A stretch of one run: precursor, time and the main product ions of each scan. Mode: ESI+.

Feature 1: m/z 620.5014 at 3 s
78.9913; I=46 | 89.1193; I=47 | 122.1504; I=47 | 172.9548; I=45 | 216.2331; I=41 | 309.1861; I=44 | 406.7483; I=532 | 424.7577; I=999 | 442.7702; I=165

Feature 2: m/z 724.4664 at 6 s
102.0908; I=58 | 123.0055; I=53 | 184.9574; I=57 | 212.0312; I=438 | 212.0439; I=999 | 334.2590; I=49 | 440.1851; I=49 | 528.7444; I=289 | 557.6612; I=57 | 679.5112; I=62 | 707.6546; I=53

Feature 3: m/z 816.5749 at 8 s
93.1257; I=34 | 102.9986; I=36 | 212.0376; I=999 | 404.1855; I=35 | 418.3301; I=34 | 424.7590; I=162 | 483.1905; I=45 | 522.7353; I=363 | 540.7444; I=47 | 612.0253; I=46 | 754.5632; I=37

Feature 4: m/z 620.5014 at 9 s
50.0787; I=44 | 52.0793; I=47 | 56.9193; I=50 | 62.0853; I=58 | 76.9757; I=56 | 81.8818; I=54 | 101.1234; I=58 | 265.3017; I=60 | 313.3011; I=48 | 314.0474; I=52 | 322.6641; I=50 | 406.7482; I=583 | 424.7586; I=999 | 442.7693; I=203 | 472.1022; I=54 | 473.3221; I=56 | 477.8102; I=53 | 541.3302; I=55 | 542.6846; I=57 | 545.5453; I=62

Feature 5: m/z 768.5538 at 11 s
80.0585; I=70 | 99.1273; I=63 | 175.1795; I=58 | 376.8485; I=999 | 394.8591; I=98 | 474.8258; I=541 | 530.1848; I=63 | 592.3165; I=70 | 599.6056; I=77 | 712.7324; I=234 | 744.2375; I=68

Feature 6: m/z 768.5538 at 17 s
62.0088; I=60 | 62.0712; I=59 | 65.0597; I=72 | 88.0120; I=56 | 117.0288; I=57 | 171.1983; I=64 | 193.7952; I=58 | 376.8483; I=999 | 394.8589; I=320 | 411.0019; I=61 | 474.8235; I=539 | 577.4977; I=66 | 655.3499; I=66 | 712.8923; I=77 | 712.9539; I=132

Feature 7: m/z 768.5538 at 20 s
58.9236; I=49 | 84.0062; I=64 | 90.9007; I=55 | 125.8752; I=57 | 176.1006; I=75 | 182.8472; I=57 | 207.1786; I=58 | 221.7999; I=73 | 289.9067; I=66 | 303.3526; I=67 | 353.8353; I=59 | 376.8484; I=999 | 384.8885; I=82 | 394.8599; I=314 | 474.8251; I=679 | 677.4639; I=76 | 712.9406; I=270

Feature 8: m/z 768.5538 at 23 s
66.9038; I=54 | 67.9940; I=62 | 93.9277; I=44 | 119.8368; I=45 | 127.1255; I=47 | 175.8573; I=52 | 212.0120; I=411 | 212.0248; I=999 | 293.2096; I=49 | 304.1424; I=53 | 355.9099; I=53 | 376.8488; I=805 | 394.8571; I=202 | 474.8266; I=654 | 499.2151; I=49 | 529.6343; I=48 | 640.4992; I=48

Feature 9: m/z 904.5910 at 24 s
73.9633; I=31 | 144.1013; I=33 | 213.2704; I=34 | 214.0998; I=33 | 217.0466; I=30 | 280.1894; I=33 | 295.1521; I=30 | 414.8028; I=280 | 450.5255; I=33 | 468.9955; I=34 | 471.2206; I=33 | 501.9644; I=33 | 512.7794; I=999 | 527.9388; I=30 | 650.1597; I=33 | 712.7488; I=47 | 712.8093; I=55 | 743.8499; I=36

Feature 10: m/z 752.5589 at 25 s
53.0734; I=36 | 75.9266; I=36 | 84.9969; I=34 | 158.2045; I=35 | 168.1244; I=35 | 212.0170; I=999 | 212.7695; I=40 | 262.9070; I=683 | 360.8845; I=555 | 458.7669; I=74 | 468.3657; I=38 | 474.0758; I=35 | 493.2769; I=36 | 556.7424; I=84

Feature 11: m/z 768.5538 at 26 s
88.9350; I=59 | 121.0774; I=56 | 214.7538; I=58 | 319.6582; I=59 | 361.9153; I=66 | 376.8486; I=999 | 394.8594; I=282 | 474.8264; I=568 | 712.6570; I=270

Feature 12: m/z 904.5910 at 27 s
70.0926; I=35 | 87.0441; I=36 | 131.0379; I=39 | 234.8639; I=42 | 323.0681; I=38 | 414.8023; I=327 | 503.1368; I=37 | 512.7800; I=999 | 610.7462; I=53 | 635.7827; I=37 | 671.7879; I=38 | 699.3000; I=49 | 712.7460; I=139 | 798.5622; I=37

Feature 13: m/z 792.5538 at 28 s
71.9128; I=42 | 89.0603; I=39 | 176.8938; I=36 | 212.0053; I=206 | 212.0180; I=999 | 226.8819; I=36 | 343.8543; I=40 | 575.0446; I=44

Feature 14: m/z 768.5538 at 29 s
184.7848; I=56 | 232.0216; I=66 | 256.7429; I=63 | 330.3344; I=61 | 367.4316; I=67 | 376.8493; I=999 | 394.8593; I=253 | 474.8246; I=642 | 523.4570; I=70 | 673.9639; I=64 | 712.6403; I=172

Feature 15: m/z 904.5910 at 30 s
122.0960; I=33 | 315.0695; I=35 | 343.9488; I=36 | 374.7075; I=37 | 414.8031; I=293 | 512.7794; I=999 | 556.6154; I=33 | 667.5913; I=45 | 712.7358; I=155 | 852.5976; I=37

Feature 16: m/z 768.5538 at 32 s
64.0687; I=61 | 70.0484; I=61 | 70.0948; I=58 | 83.9395; I=53 | 113.8953; I=55 | 119.9474; I=60 | 148.8883; I=50 | 157.9123; I=60 | 209.8568; I=54 | 354.2348; I=73 | 376.8489; I=999 | 394.8584; I=239 | 474.8254; I=710 | 639.9396; I=68 | 712.7690; I=241

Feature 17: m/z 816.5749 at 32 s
103.0858; I=33 | 107.0460; I=35 | 149.0857; I=32 | 177.1819; I=34 | 212.0109; I=999 | 292.2551; I=36 | 396.1492; I=32 | 397.3112; I=33 | 424.7577; I=40 | 459.3854; I=37 | 474.2318; I=31 | 522.7343; I=177 | 534.6039; I=33 | 555.2921; I=36 | 753.5168; I=37

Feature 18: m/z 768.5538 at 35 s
76.8831; I=53 | 81.0783; I=62 | 95.0363; I=60 | 132.1109; I=70 | 148.0967; I=58 | 187.0698; I=53 | 238.7782; I=56 | 255.8164; I=61 | 376.8479; I=999 | 394.8594; I=252 | 474.8258; I=703 | 712.6954; I=79 | 712.7621; I=256 | 717.5675; I=68

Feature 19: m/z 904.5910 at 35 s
69.9113; I=33 | 173.2107; I=41 | 207.9267; I=34 | 218.9432; I=52 | 289.7579; I=39 | 305.8606; I=41 | 414.8034; I=392 | 512.7795; I=999 | 712.8242; I=156 | 787.7065; I=39 | 790.6126; I=37

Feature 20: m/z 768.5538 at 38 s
88.0962; I=53 | 116.8631; I=48 | 169.0376; I=56 | 279.8295; I=48 | 376.8489; I=999 | 394.8597; I=216 | 474.8257; I=772 | 574.3633; I=51 | 712.7767; I=211

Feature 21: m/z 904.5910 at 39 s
88.0810; I=41 | 172.9972; I=39 | 198.0723; I=47 | 209.2117; I=50 | 218.9426; I=71 | 414.8029; I=315 | 512.7793; I=999 | 575.8862; I=51 | 672.2018; I=44 | 712.8580; I=137

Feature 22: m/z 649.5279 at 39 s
88.9220; I=40 | 119.0291; I=37 | 190.9234; I=39 | 212.0007; I=999 | 213.2326; I=39 | 287.7529; I=38 | 301.1234; I=38 | 312.1599; I=56 | 330.6828; I=41 | 414.9973; I=47 | 428.2648; I=41 | 429.8262; I=45 | 484.4725; I=40 | 565.4766; I=40

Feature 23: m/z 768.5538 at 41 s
76.9348; I=58 | 133.8462; I=71 | 143.0990; I=63 | 150.0586; I=65 | 164.1138; I=62 | 167.0541; I=61 | 196.2443; I=62 | 214.8583; I=61 | 261.1071; I=63 | 351.8179; I=63 | 376.8484; I=999 | 394.8582; I=277 | 470.7922; I=65 | 474.8260; I=594 | 493.3994; I=79 | 607.9098; I=73 | 650.7228; I=67 | 655.0346; I=80 | 712.8488; I=279

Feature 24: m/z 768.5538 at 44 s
57.0022; I=56 | 84.9199; I=51 | 110.0866; I=59 | 212.0139; I=60 | 313.2246; I=59 | 376.8482; I=999 | 394.8600; I=279 | 474.8249; I=784 | 712.8746; I=231

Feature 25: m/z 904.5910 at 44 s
88.0836; I=42 | 218.9434; I=51 | 273.3414; I=39 | 414.8024; I=362 | 512.7799; I=999 | 516.2380; I=38 | 610.7432; I=68 | 650.3867; I=39 | 712.9446; I=148

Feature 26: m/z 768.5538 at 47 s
71.0279; I=39 | 73.9471; I=39 | 130.8696; I=40 | 140.0688; I=36 | 161.0546; I=36 | 212.0005; I=999 | 212.1360; I=34 | 290.7100; I=43 | 291.7647; I=33 | 304.0186; I=35 | 309.7595; I=32 | 316.0476; I=36 | 376.8488; I=718 | 394.8582; I=188 | 430.1945; I=39 | 474.8261; I=536 | 531.3287; I=32 | 531.7421; I=31 | 598.1899; I=33 | 646.8040; I=43 | 727.2121; I=38 | 757.1937; I=39

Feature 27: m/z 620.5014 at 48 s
53.9130; I=43 | 84.9959; I=42 | 211.9934; I=999 | 212.0061; I=148 | 245.8697; I=47 | 339.0305; I=44 | 406.7489; I=156 | 424.7581; I=300 | 426.5002; I=42 | 482.3289; I=46 | 530.8746; I=46

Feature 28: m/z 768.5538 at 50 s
141.1578; I=52 | 235.8736; I=58 | 248.0687; I=64 | 374.3897; I=67 | 376.8491; I=999 | 394.8595; I=122 | 474.8253; I=721 | 548.0926; I=61 | 654.2163; I=66 | 712.6422; I=179 | 729.5144; I=56

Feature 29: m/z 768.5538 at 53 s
58.8947; I=45 | 84.0590; I=45 | 202.9628; I=44 | 204.1730; I=47 | 251.1367; I=47 | 251.1525; I=55 | 322.1105; I=57 | 328.8914; I=49 | 360.2718; I=51 | 376.8489; I=999 | 394.8590; I=256 | 411.7128; I=50 | 474.8251; I=663 | 536.5532; I=51 | 549.5822; I=61 | 712.6614; I=218

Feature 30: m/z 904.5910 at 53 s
65.8981; I=35 | 112.9223; I=44 | 149.1923; I=39 | 156.9740; I=44 | 218.9440; I=62 | 249.0219; I=41 | 270.2527; I=42 | 280.7505; I=44 | 369.1781; I=44 | 414.8026; I=324 | 428.4466; I=51 | 512.7798; I=999 | 591.5670; I=41 | 596.5116; I=42 | 616.9430; I=43 | 712.7090; I=171

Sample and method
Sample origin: Saccharomyces cerevisiae
MS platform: Q Exactive
Material: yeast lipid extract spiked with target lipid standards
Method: LC-MS PRM, Q Exactive HF, C18 reverse phase
Data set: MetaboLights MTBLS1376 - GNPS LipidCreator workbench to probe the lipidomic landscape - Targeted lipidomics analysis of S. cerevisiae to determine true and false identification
